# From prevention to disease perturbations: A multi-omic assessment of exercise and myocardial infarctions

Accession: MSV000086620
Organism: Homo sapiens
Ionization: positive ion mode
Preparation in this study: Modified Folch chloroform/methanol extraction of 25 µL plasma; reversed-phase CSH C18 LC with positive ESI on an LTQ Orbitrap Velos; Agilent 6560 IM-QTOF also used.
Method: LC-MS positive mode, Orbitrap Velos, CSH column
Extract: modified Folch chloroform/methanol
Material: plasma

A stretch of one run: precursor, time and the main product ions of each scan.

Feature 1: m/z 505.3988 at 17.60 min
(497.0263; 10000), (487.5016; 4639), (488.5236; 2424), (445.4219; 1470)
(446.3871; 966), (447.4003; 895), (370.8982; 828), (368.3468; 685)
(486.4658; 684), (420.3746; 684), (221.1439; 674), (433.4142; 650)
(411.3056; 520), (282.0114; 512), (458.9207; 477), (469.4193; 473)
(477.1652; 463), (393.1029; 450), (329.2867; 427), (281.3111; 409)
(499.1883; 377), (470.1145; 301)

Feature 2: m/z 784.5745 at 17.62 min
(184.0429; 10000), (185.0335; 2559), (726.7269; 896), (186.0446; 883)
(725.5227; 396)

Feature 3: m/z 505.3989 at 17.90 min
(496.6945; 10000), (487.4086; 5619), (451.4179; 3752), (497.4383; 3647)
(488.3623; 3134), (433.4366; 2314), (447.4081; 2301), (486.5370; 1922)
(445.2091; 1681), (449.3298; 1395), (469.3584; 1311), (355.0504; 1248)
(485.7810; 1211), (420.2458; 1138), (282.9575; 963), (463.4806; 905)
(429.3513; 893), (221.1504; 874), (446.2994; 822), (329.2675; 803)
(367.3792; 731), (235.0698; 725), (419.3660; 716), (459.4444; 695)
(249.2229; 695), (448.5205; 682), (467.2628; 678), (364.7413; 573)

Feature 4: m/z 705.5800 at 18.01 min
(184.0942; 10000), (185.0244; 1924), (686.5880; 1316), (687.5777; 329)

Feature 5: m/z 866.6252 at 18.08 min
(808.5692; 10000), (807.4554; 1475), (828.5678; 1045), (848.6458; 615)
(626.4744; 327)

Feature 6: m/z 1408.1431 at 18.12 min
(704.5491; 10000), (703.6839; 8735), (887.6523; 7217), (886.7352; 5171)
(888.5756; 1824), (705.5007; 1788), (718.6116; 401), (686.6461; 322)
(717.5995; 307)

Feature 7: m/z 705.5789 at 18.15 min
(184.0145; 10000), (184.9947; 1923), (686.5280; 1333), (687.5615; 352)

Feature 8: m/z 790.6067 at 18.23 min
(184.0470; 10000), (732.6166; 6372), (649.5693; 3374), (731.6035; 972)
(610.6757; 751), (661.7815; 604), (790.6096; 585), (773.5995; 560)
(476.4031; 480), (754.5305; 434), (526.4634; 415), (662.6030; 405)
(504.3266; 339), (478.4581; 339), (591.4267; 311)

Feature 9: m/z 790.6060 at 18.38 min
(184.0619; 10000), (732.6235; 1895), (649.5519; 1381), (760.3984; 1034)
(731.5641; 842), (524.3303; 671), (526.4625; 384), (730.6028; 366)

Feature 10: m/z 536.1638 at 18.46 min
(281.0514; 10000), (299.0621; 4146), (149.0450; 3765), (415.0373; 2849)
(147.0659; 2362), (326.9663; 1901), (341.0182; 1505), (344.9769; 1399)
(221.0847; 1326), (223.0639; 867), (359.0289; 635), (225.0433; 376)
(355.0707; 301)

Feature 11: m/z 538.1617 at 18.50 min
(283.0483; 10000), (281.0511; 9380), (417.0348; 7700), (149.0448; 6001)
(282.0515; 4355), (301.0590; 4214), (299.0618; 3877), (147.0656; 3608)
(343.0153; 2250), (300.0621; 1941), (221.0844; 1824), (328.9630; 1819)
(416.0367; 1548), (151.0414; 1512), (346.9732; 1265), (415.0353; 1160)
(341.0172; 1120), (223.0681; 994), (149.0623; 908), (327.9651; 803)
(150.0437; 740), (361.0263; 715), (326.9637; 677), (342.0171; 675)
(225.0590; 599), (344.9769; 483), (359.0289; 476), (505.1044; 426)

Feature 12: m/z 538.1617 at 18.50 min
(521.1301; 10000), (505.0818; 4199), (520.1411; 2203), (283.0428; 1126)
(281.0758; 953), (504.0689; 748), (282.0622; 521)

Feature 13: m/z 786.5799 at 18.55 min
(184.0734; 10000), (186.0777; 4404), (185.0769; 4241), (645.4853; 1384)
(187.0813; 894), (124.9997; 511), (164.0083; 407), (623.5041; 387)

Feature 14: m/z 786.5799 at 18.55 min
(184.0584; 10000), (743.4689; 7368), (645.5092; 5645), (185.0493; 4526)
(186.0434; 4226), (187.0805; 1026), (663.5204; 596)

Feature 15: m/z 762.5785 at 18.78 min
(184.0733; 10000), (185.0768; 3770), (186.0775; 3457), (187.0811; 624)
(124.9997; 359)

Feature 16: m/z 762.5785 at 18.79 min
(184.0797; 10000), (185.0570; 4475), (186.0658; 3936), (187.0645; 704)

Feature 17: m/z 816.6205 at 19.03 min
(183.9979; 10000), (675.3041; 8130), (758.5477; 5366), (757.5775; 1532)
(799.5779; 1294), (550.4026; 1080), (502.3788; 955), (504.4236; 874)
(676.2536; 537), (633.4041; 503), (631.6201; 497), (773.5341; 443)
(780.5408; 423), (505.4147; 406), (797.4748; 403), (526.3522; 303)

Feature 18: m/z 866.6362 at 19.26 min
(808.5881; 10000), (806.6530; 5049), (528.4266; 3835), (610.4055; 2152)
(478.3895; 1665), (807.7650; 1464), (502.4111; 477), (830.6656; 439)

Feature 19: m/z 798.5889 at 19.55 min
(184.0358; 10000), (185.0325; 2433), (186.0403; 648)

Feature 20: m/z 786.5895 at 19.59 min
(184.1022; 10000), (185.0635; 2507), (186.0795; 970), (743.5856; 831)

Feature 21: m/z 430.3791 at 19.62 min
(430.3801; 10000), (165.0910; 2908), (164.0834; 1765), (205.1224; 638)
(166.0936; 134), (387.3263; 88)

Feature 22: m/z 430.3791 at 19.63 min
(430.3797; 10000), (165.1004; 1915), (205.1548; 1210), (164.1563; 1133)
(387.3838; 323), (166.1101; 204), (411.3803; 185), (401.3835; 159)
(163.1704; 155), (412.3770; 134), (219.1566; 126), (402.3991; 99)
(191.1495; 89), (177.1320; 69), (206.1035; 60), (149.1414; 60)

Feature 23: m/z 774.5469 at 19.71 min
(184.0616; 10000), (390.2871; 2959), (185.0547; 2339), (186.0555; 1083)
(385.3016; 912), (650.6500; 895), (756.6697; 591)

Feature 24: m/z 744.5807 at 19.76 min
(184.0905; 10000), (184.9785; 1597), (602.5101; 1170), (503.3157; 700)
(603.4841; 523), (502.3411; 396)

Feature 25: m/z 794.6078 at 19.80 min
(735.4768; 10000), (184.0779; 9766), (611.4952; 2017), (736.4138; 1932)
(612.4998; 444)

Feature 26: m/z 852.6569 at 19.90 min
(793.6096; 10000), (794.6910; 7891), (852.6656; 6030), (834.7147; 2524)
(792.6716; 2268), (816.6592; 1860), (490.4365; 1526), (833.6689; 1486)
(822.2200; 1431), (817.6974; 1401), (832.6520; 1316), (669.6222; 1185)
(835.7510; 976), (795.5210; 704), (478.3586; 631), (184.0706; 617)
(756.5514; 587), (791.7469; 578), (711.4236; 505), (554.3370; 503)
(464.4641; 482), (819.9753; 475), (790.9084; 463), (504.4954; 431)
(465.3234; 403), (831.8555; 387), (579.7686; 386), (734.8652; 379)

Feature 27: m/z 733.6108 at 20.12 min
(184.1226; 10000), (185.0373; 1698), (714.6551; 1417), (715.6567; 319)

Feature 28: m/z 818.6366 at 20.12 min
(760.5792; 10000), (759.5740; 1819), (184.0452; 1548), (758.6079; 765)

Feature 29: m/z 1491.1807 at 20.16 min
(943.6324; 10000), (760.5768; 8901), (731.5796; 5811), (944.5637; 3579)
(761.5022; 2896), (732.5525; 1840), (774.5771; 967), (775.5638; 328)

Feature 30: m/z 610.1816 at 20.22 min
(355.0703; 10000), (221.0846; 3557), (281.0514; 2505), (400.9851; 1724)
(285.0099; 1720), (266.9993; 1713), (149.0450; 1267), (415.0371; 1088)
(299.0621; 1018), (147.0658; 760), (239.0952; 626), (326.9661; 371)
(356.0704; 351)

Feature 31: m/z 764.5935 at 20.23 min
(184.0733; 10000), (185.0768; 4292), (186.0776; 4089), (187.0811; 958)
(124.9996; 395)

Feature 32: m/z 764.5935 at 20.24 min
(184.0081; 10000), (185.0405; 4792), (186.0432; 4087), (187.0555; 811)

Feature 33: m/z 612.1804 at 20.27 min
(357.0472; 10000), (355.0835; 6128), (356.1187; 4250), (579.0980; 840)
(373.0817; 542), (595.1005; 472), (281.0673; 404), (221.0877; 390)
(283.0446; 380)

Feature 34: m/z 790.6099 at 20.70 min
(184.0732; 10000), (186.0775; 4412), (185.0767; 4258), (187.0811; 1002)
(124.9997; 379)

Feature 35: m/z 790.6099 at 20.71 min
(184.0252; 10000), (185.0379; 5093), (186.0367; 4636), (187.0823; 1220)

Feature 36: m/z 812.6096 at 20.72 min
(184.0347; 10000), (752.5510; 2903), (753.5496; 1268), (185.0175; 871)
(751.6073; 718), (628.6429; 344)

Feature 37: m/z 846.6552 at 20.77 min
(808.6823; 10000), (788.6714; 3569), (787.6095; 3523), (184.0385; 3376)
(809.6918; 1437), (663.5142; 831), (786.8680; 556), (817.6382; 533)

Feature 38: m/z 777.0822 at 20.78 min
(184.0585; 10000), (185.0034; 2644), (390.2494; 1121), (186.0264; 983)
(758.6146; 452), (387.3298; 346)

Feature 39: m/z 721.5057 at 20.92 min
(184.0389; 10000), (185.0812; 1748), (186.1098; 646), (596.6505; 541)
(663.6906; 515), (580.6422; 496), (597.5931; 472)

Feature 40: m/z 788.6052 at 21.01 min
(184.0402; 10000), (185.0222; 2151), (504.3220; 1198), (185.9934; 809)
(745.5211; 620), (439.2684; 324)

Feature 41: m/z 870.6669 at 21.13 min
(184.0731; 10000), (863.9071; 923), (640.4745; 878), (746.7438; 820)
(786.6078; 780), (720.1512; 710), (334.3173; 691), (715.7310; 685)
(179.9951; 673), (238.8296; 597)

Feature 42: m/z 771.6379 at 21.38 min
(184.0248; 10000), (711.5231; 1525), (753.5990; 1515), (712.5329; 507)
(630.5543; 412)

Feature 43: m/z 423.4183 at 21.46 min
(369.3377; 10000), (349.3481; 1201), (331.3231; 457), (351.3135; 423)

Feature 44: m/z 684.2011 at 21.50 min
(341.0182; 10000), (355.0706; 5474), (359.0290; 4221), (221.0847; 4094)
(429.0891; 3337), (149.0451; 1907), (225.0433; 1814), (281.0515; 1791)
(400.9853; 1556), (147.0659; 1215), (207.0328; 1200), (266.9995; 1120)
(285.0101; 1099), (299.0621; 731), (239.0954; 714), (475.0037; 596)
(223.0640; 492), (342.0187; 306)

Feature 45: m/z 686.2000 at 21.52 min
(343.0157; 10000), (341.0179; 9956), (221.0845; 6035), (342.0182; 5786)
(357.0677; 5483), (355.0702; 4932), (431.0873; 4175), (361.0263; 4077)
(359.0286; 3892), (149.0449; 3547), (356.0708; 2991), (225.0433; 2666)
(360.0290; 2461), (147.0657; 2183), (281.0514; 2073), (429.0886; 2043)
(207.0326; 1935), (402.9827; 1926), (223.0799; 1851), (430.0897; 1641)
(222.0849; 1617), (266.9994; 1377), (285.0098; 1241), (239.0951; 1160)
(283.0485; 1132), (400.9845; 939), (282.0518; 922), (477.0020; 879)

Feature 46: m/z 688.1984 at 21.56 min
(431.0915; 10000), (432.0754; 7524), (433.0298; 7090), (430.0822; 3792)
(357.0516; 2230), (429.0754; 1851), (342.9950; 1310), (358.1229; 1102)
(356.0248; 917), (359.0683; 818), (355.0992; 780), (343.9814; 740)
(342.0062; 734), (340.9926; 552), (344.9917; 529)

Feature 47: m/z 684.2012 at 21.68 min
(341.0179; 10000), (355.0703; 7656), (429.0887; 7578), (221.0845; 4556)
(359.0287; 4292), (339.2894; 1788), (281.0513; 1741), (225.0431; 1689)
(149.0450; 1390), (400.9852; 1311), (207.0325; 1172), (147.0656; 956)
(239.0952; 840), (475.0032; 764), (266.9993; 759), (285.0094; 663)
(299.0616; 635), (489.0551; 572), (295.1033; 569), (223.0638; 539)
(415.0369; 331), (385.2744; 313)

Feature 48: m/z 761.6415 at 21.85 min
(184.0815; 10000), (185.0185; 1814), (742.7279; 1539), (743.7371; 490)

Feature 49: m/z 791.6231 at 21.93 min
(184.0421; 10000), (185.0326; 3274), (186.0667; 2029)

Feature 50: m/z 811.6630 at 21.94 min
(184.1893; 10000), (752.6268; 3276), (793.8095; 1672), (751.7473; 1251)
(794.7497; 1013), (753.5182; 961), (628.6322; 729), (185.0210; 660)

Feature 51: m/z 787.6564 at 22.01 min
(184.0968; 10000), (185.0653; 2700), (769.6706; 2458), (186.1376; 779)
